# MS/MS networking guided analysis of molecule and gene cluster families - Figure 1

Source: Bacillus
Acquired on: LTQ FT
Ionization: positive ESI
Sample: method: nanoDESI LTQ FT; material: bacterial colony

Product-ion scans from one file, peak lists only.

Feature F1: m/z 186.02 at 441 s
142.149 10
158.200 4
167.049 38
168.136 100
169.140 12

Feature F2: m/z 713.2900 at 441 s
527.307 13
592.187 10
595.017 20
597.060 10
652.077 9
668.240 10
693.590 9
694.196 34
695.048 100
696.252 36

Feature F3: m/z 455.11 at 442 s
140.046 16
265.077 15
266.053 16
307.061 27
308.105 100
337.268 15
408.096 16
436.226 35
437.176 59
438.292 32

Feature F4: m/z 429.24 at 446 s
246.096 20
247.995 88
249.055 46
262.093 26
345.163 19
383.036 20
384.021 34
410.224 75
411.238 100
412.178 57

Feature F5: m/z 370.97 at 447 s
208.102 32
254.282 100
256.059 24
303.261 24
310.237 22
311.307 18
352.126 82
353.155 53
354.265 33
361.347 19

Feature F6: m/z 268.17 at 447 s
136.041 100
207.175 4
208.242 4
221.135 6
222.262 5
223.221 8
225.159 7
249.096 27
250.124 47
251.227 12

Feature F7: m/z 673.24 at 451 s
347.263 19
510.305 45
511.293 18
526.234 18
571.993 29
628.163 33
654.202 88
655.138 100
656.086 68
657.062 19

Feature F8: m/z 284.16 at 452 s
192.998 100
212.269 15
225.145 13
238.153 14
239.162 18
265.203 70
266.196 59
267.193 26
268.290 14
274.207 44

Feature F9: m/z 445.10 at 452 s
246.066 20
261.969 25
264.037 21
346.061 42
354.129 30
384.067 26
401.181 21
426.196 100
427.183 79
428.078 25

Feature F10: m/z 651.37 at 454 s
308.107 45
459.020 22
489.322 25
503.146 29
574.965 23
589.982 34
606.199 32
632.228 81
633.225 100
634.204 42

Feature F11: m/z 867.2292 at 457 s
665.333 19
705.467 18
706.347 39
707.278 21
808.319 100
809.418 41
810.422 20
832.220 16
850.397 44
851.498 41

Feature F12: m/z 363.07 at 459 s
261.926 100
262.970 7
264.033 11
273.284 6
344.091 13
345.206 10
346.306 4

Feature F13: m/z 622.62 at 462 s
299.171 30
400.064 33
415.083 21
431.130 29
437.177 45
459.359 22
577.318 25
603.349 100
604.138 89
605.015 66

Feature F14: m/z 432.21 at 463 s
207.096 10
224.131 23
245.983 85
261.930 37
302.029 10
385.021 11
413.386 52
414.126 100
415.130 30
416.024 16

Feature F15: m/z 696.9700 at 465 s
527.230 18
577.792 17
578.934 30
622.138 21
651.403 23
653.710 17
677.382 44
678.250 92
679.072 100
680.050 42

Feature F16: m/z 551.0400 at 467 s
208.037 100
361.990 76
370.140 19
403.106 20
429.994 34
465.922 26
490.074 29
532.320 74
533.151 50
534.152 22

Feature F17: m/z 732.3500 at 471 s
543.114 23
569.112 35
584.174 27
585.147 37
613.002 25
641.423 22
671.230 47
713.147 100
714.179 96
715.150 74

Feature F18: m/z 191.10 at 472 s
112.059 26
113.095 63
114.079 4
122.934 12
129.057 28
130.085 70
173.142 100
174.101 13

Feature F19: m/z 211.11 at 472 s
150.101 100
166.054 17
193.084 10
194.084 16

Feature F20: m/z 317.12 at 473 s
144.128 9
274.170 12
298.361 14
299.210 100
300.162 27

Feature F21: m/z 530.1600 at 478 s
349.226 19
367.229 33
384.107 17
414.338 18
431.141 17
469.202 29
485.197 17
511.194 100
512.266 60
513.122 33

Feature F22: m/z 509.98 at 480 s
330.124 15
347.164 29
348.227 13
362.007 100
363.164 20
390.145 14
465.277 14
473.216 12
491.297 58
492.245 42

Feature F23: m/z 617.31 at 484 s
369.153 28
431.110 72
454.241 20
498.938 23
501.249 22
516.216 31
572.250 31
598.181 100
599.164 70
600.193 42

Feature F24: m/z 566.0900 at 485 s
436.221 18
437.292 32
467.168 18
482.047 17
521.191 27
523.203 18
535.323 28
547.210 94
548.155 100
549.038 58

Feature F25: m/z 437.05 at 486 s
248.063 95
249.077 92
257.143 62
262.011 67
289.097 53
346.311 62
393.236 37
418.202 75
419.221 100
420.171 38

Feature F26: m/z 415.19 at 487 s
234.070 11
246.007 27
267.065 20
286.017 16
329.966 11
368.018 11
396.218 33
397.342 63
398.124 100
399.075 16

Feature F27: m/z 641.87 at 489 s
431.122 24
467.431 31
527.380 26
580.306 36
597.292 22
622.602 40
623.297 74
624.167 100
625.237 25
631.581 19

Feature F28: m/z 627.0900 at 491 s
400.064 18
404.092 17
498.326 16
567.702 18
582.252 24
583.417 18
608.213 100
609.168 93
610.181 51
615.318 16

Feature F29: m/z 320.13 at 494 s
204.168 56
229.158 18
234.936 20
246.182 19
251.067 18
261.152 29
276.252 21
301.144 100
302.225 67
303.289 48

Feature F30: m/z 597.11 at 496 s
386.118 18
434.259 19
496.006 21
511.810 17
536.223 16
552.114 24
578.180 100
579.124 64
579.918 34
587.251 17

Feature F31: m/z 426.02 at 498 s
140.157 14
156.071 18
246.012 100
255.221 10
264.251 27
308.245 10
336.103 18
345.205 51
407.202 34
408.153 27

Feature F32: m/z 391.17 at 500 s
230.073 18
246.012 25
271.222 31
295.288 22
307.199 17
331.158 53
355.238 19
372.192 29
373.167 100
374.184 59

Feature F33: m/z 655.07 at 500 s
469.014 26
554.157 37
555.166 33
557.224 21
571.611 18
579.904 20
594.350 25
610.453 22
636.096 88
637.213 100

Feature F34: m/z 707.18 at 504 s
518.242 27
544.281 29
594.015 36
607.082 61
631.434 32
646.334 31
687.831 45
688.480 67
689.204 100
690.188 31

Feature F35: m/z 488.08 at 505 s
261.987 45
265.115 24
352.929 23
368.026 22
372.271 20
427.225 32
428.140 25
443.191 35
469.229 100
470.126 79

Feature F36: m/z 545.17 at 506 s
364.186 23
381.142 18
382.131 28
459.956 20
498.042 23
500.234 21
526.143 100
527.256 83
528.272 30
535.242 20

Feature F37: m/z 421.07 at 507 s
232.143 19
233.246 35
241.001 80
246.049 48
287.243 100
304.292 32
377.209 18
402.210 44
403.147 64
404.174 40

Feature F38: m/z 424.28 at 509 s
140.167 60
237.243 34
249.134 33
262.043 36
363.189 23
364.146 27
387.212 29
405.191 99
406.210 100
407.198 49

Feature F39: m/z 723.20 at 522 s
475.189 23
537.229 46
538.064 23
539.076 27
575.050 50
576.234 31
648.294 22
704.177 69
705.242 100
706.200 60

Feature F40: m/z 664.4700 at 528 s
516.169 20
517.217 27
527.217 64
543.290 28
591.122 21
627.220 23
628.273 20
645.253 98
646.237 100
647.212 42

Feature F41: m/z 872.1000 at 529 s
723.989 37
741.514 22
752.149 22
798.138 34
810.347 38
811.595 34
852.525 52
853.371 67
854.346 100
855.252 41

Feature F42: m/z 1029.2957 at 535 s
705.318 9
706.237 12
850.529 7
868.365 31
869.258 8
970.265 100
971.355 38
986.174 7
1012.321 11
1013.220 7

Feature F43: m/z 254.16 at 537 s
165.211 4
194.218 77
195.252 100
209.117 4
212.218 5
220.248 4
235.160 6
236.197 6
237.249 40

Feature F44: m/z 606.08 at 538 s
384.054 22
400.196 22
477.389 11
485.314 14
521.100 13
545.176 13
587.168 69
588.193 58
588.993 100
595.924 12

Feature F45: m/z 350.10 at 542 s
230.153 63
260.132 18
288.313 20
290.224 91
305.164 17
306.129 25
314.218 25
331.204 42
332.193 100
333.274 26

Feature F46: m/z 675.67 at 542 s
557.028 14
574.910 71
576.046 15
615.182 13
630.365 15
631.272 15
656.390 78
657.139 100
658.094 50
659.171 31

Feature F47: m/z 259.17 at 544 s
141.073 27
169.069 14
199.253 23
213.067 20
214.253 31
222.095 26
223.132 18
240.187 66
241.169 100
242.271 72

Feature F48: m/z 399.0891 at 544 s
246.073 16
250.217 22
251.237 31
266.119 22
268.185 77
269.217 14
299.163 17
382.119 73
383.183 100
384.094 42

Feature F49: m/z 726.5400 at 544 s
383.992 42
579.206 24
623.427 20
669.451 17
681.228 18
682.180 25
696.244 21
707.271 48
708.307 100
709.255 53

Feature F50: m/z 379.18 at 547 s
173.206 38
175.225 55
217.139 49
245.978 13
299.235 96
302.298 22
343.242 21
360.122 16
361.256 100
362.172 14

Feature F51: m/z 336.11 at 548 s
171.149 35
204.154 30
262.110 21
275.158 25
276.140 25
290.204 16
291.197 25
317.220 66
318.145 100
319.152 59

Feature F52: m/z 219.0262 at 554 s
114.153 9
117.958 6
140.133 5
148.081 44
159.118 6
173.088 20
175.208 84
200.060 36
201.222 100
202.222 6

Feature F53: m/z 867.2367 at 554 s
525.275 10
543.438 18
687.212 31
704.590 11
705.349 47
747.328 10
807.259 100
808.413 31
848.268 21
849.287 22

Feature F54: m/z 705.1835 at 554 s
362.064 54
444.392 82
525.226 43
543.310 55
558.101 29
629.379 47
645.240 47
686.217 42
687.220 100
688.217 44

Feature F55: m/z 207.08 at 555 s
123.053 100
135.157 13
146.185 17
147.164 23
162.115 13
179.183 14
189.150 40
190.100 37
198.786 20
200.975 13

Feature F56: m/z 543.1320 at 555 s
362.089 21
363.121 18
381.262 51
395.215 18
396.200 20
423.142 24
524.158 74
525.275 100
526.234 34
533.753 28

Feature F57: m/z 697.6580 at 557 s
527.160 16
551.246 17
579.053 23
597.498 21
623.347 18
653.379 25
679.141 100
680.211 83
681.120 42
682.029 22

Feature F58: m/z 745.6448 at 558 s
583.384 18
598.180 19
615.630 20
627.103 26
700.345 17
701.115 23
726.348 52
727.210 100
728.285 60
736.098 17

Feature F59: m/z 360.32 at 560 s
194.136 29
214.147 26
244.171 23
246.311 28
269.001 24
300.252 19
315.226 20
341.227 100
342.205 95
343.197 56

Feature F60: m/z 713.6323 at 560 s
553.053 19
567.146 19
640.514 20
655.561 17
670.379 27
671.357 19
696.139 68
697.101 100
698.085 43
699.192 34

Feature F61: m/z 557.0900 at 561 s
367.989 22
436.108 13
438.169 21
456.054 21
496.230 15
498.273 13
512.237 14
538.258 100
539.243 73
540.261 29

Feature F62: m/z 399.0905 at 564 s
211.135 10
219.177 10
247.105 15
250.120 100
251.104 10
265.090 84
298.138 46
380.218 23
381.190 32
382.153 36

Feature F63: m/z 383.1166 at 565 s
217.185 12
218.196 15
233.145 31
262.119 13
300.321 23
320.132 16
344.318 12
362.246 100
363.255 39
364.152 25

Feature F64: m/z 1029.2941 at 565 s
705.219 22
849.358 19
850.403 7
867.230 59
868.287 12
969.312 100
970.388 43
1004.566 7
1010.720 6
1011.377 8

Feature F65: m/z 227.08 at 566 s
169.215 4
182.124 68
183.097 6
208.248 7
209.166 100
210.167 17
211.157 6

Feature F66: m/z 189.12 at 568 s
100.112 6
112.135 98
129.078 99
130.154 12
154.026 26
172.157 100

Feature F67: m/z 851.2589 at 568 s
347.204 19
509.232 67
527.251 68
528.290 16
671.242 59
672.283 19
689.252 100
690.270 33
791.291 87
792.314 39

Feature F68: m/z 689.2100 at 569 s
347.229 37
365.114 30
509.243 73
510.327 14
527.249 100
528.256 20
629.227 56
630.229 14
670.555 8
671.336 19

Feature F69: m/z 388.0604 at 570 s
140.148 19
208.112 33
270.188 39
271.217 22
288.234 21
297.967 19
328.097 34
369.345 59
370.280 100
371.197 32

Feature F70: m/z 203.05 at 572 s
113.045 11
115.083 13
130.120 11
143.152 56
145.077 13
158.201 61
175.047 11
185.092 100
186.130 16
191.768 13

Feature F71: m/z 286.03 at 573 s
140.171 100
166.039 11
208.219 15
227.154 16
251.267 11
257.228 18
267.128 60
268.174 88
269.235 30
276.022 12

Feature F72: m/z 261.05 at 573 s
129.082 48
132.108 10
143.131 10
147.126 16
148.079 25
217.167 12
242.146 60
243.140 100
244.267 92
251.315 14

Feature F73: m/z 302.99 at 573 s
171.141 50
213.196 36
244.253 19
245.211 35
257.092 52
260.279 14
284.243 72
285.198 100
286.213 33
287.275 35

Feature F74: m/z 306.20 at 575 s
174.048 11
188.205 100
189.241 5
234.230 7
245.138 8
246.189 11
262.148 6
287.230 22
288.198 30
289.142 11

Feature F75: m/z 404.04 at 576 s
230.150 23
242.199 23
288.260 23
303.121 20
343.288 23
359.166 18
360.134 19
385.210 95
386.222 100
387.167 18

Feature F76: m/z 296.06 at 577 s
104.113 100
156.185 6
162.196 12
164.204 11
236.995 73
277.164 7
278.236 11

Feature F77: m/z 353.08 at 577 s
262.190 17
272.153 10
291.996 51
298.244 24
306.278 11
316.244 78
334.154 100
335.250 54
336.156 16
343.143 10

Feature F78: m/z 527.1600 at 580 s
347.129 83
348.264 11
365.229 100
366.275 10
407.177 7
467.245 43
468.278 9
508.454 14
509.291 48
510.295 13

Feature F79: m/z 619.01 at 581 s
438.256 17
558.041 21
559.174 25
574.124 26
599.618 16
600.234 100
601.201 61
602.082 33
609.174 20
609.990 15

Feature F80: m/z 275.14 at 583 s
156.144 36
157.169 54
158.172 18
214.131 17
215.110 37
228.125 51
256.199 100
257.175 80
258.209 29
265.325 20

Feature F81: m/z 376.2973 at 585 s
171.161 27
228.264 19
230.161 46
258.193 21
285.224 21
315.188 27
332.259 20
357.190 100
358.200 41
359.258 51

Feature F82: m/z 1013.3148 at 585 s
509.209 32
527.320 22
671.274 46
689.254 62
690.385 22
833.302 53
851.377 76
852.352 40
953.300 100
954.382 50

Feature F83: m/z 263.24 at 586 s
216.238 10
217.212 27
218.206 9
219.279 13
220.205 9
226.234 19
244.176 63
245.140 100
246.133 23
247.143 9

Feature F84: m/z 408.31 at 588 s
245.115 19
246.081 21
250.299 25
266.272 27
347.201 30
362.370 22
372.318 18
389.238 61
390.194 100
391.220 25

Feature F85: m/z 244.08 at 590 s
112.063 8
184.220 9
185.111 17
198.160 8
200.186 10
209.163 10
225.143 31
226.150 100
227.144 48
228.243 9

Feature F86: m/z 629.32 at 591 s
467.239 40
481.155 20
509.176 40
568.192 27
569.193 47
570.311 19
584.410 21
610.172 100
611.174 82
612.150 34

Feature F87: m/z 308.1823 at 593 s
118.059 6
140.187 5
179.091 8
190.054 6
208.098 100
249.129 5
272.244 9
289.327 17
290.260 44
291.177 17

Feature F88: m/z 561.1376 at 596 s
442.696 14
486.049 13
487.061 13
500.122 16
501.162 13
516.211 17
517.182 20
542.087 77
543.156 100
544.059 67

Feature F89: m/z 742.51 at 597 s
460.309 16
580.303 15
594.310 14
595.294 16
697.276 14
698.187 13
712.162 18
723.301 37
724.285 100
725.337 42

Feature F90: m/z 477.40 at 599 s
328.963 14
330.086 33
347.116 13
418.174 15
419.203 13
432.278 16
433.213 15
458.236 76
459.202 100
460.211 28

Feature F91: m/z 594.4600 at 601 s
346.082 38
431.192 30
432.385 15
478.298 16
493.115 17
549.493 19
557.375 17
575.198 100
576.178 92
577.135 39

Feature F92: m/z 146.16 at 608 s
72.106 100
112.126 31

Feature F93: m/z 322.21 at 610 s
190.194 11
201.167 18
231.037 12
261.045 100
262.108 22
263.153 12
277.222 10
303.209 41
304.300 48
305.273 30

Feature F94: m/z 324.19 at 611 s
143.012 5
156.142 5
224.016 100
233.798 6
263.155 7
265.287 6
279.344 5
305.231 17
306.162 47
307.299 11

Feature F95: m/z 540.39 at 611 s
292.196 17
392.171 17
439.076 23
440.075 22
479.159 17
495.254 18
496.273 20
521.210 100
522.235 84
523.241 33

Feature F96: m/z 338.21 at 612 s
207.784 10
277.150 11
292.154 8
293.076 7
301.310 7
303.325 47
319.184 35
320.247 37
321.350 100
328.831 13

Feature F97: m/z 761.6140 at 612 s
607.209 10
689.242 100
702.623 10
705.266 36
718.366 16
719.386 16
720.236 14
744.337 31
745.217 54
746.295 38

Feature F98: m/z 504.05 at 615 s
261.253 11
341.315 9
375.220 9
383.238 9
459.230 15
468.315 12
485.304 71
486.331 100
487.393 11
494.200 10

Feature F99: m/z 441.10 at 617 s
140.156 23
156.128 20
293.132 23
299.284 22
308.180 39
396.234 20
397.310 21
422.244 81
423.231 100
424.190 35

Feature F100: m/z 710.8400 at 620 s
580.346 26
596.664 22
665.212 22
666.210 26
667.137 23
691.222 92
692.255 88
693.123 100
694.110 46
700.762 26
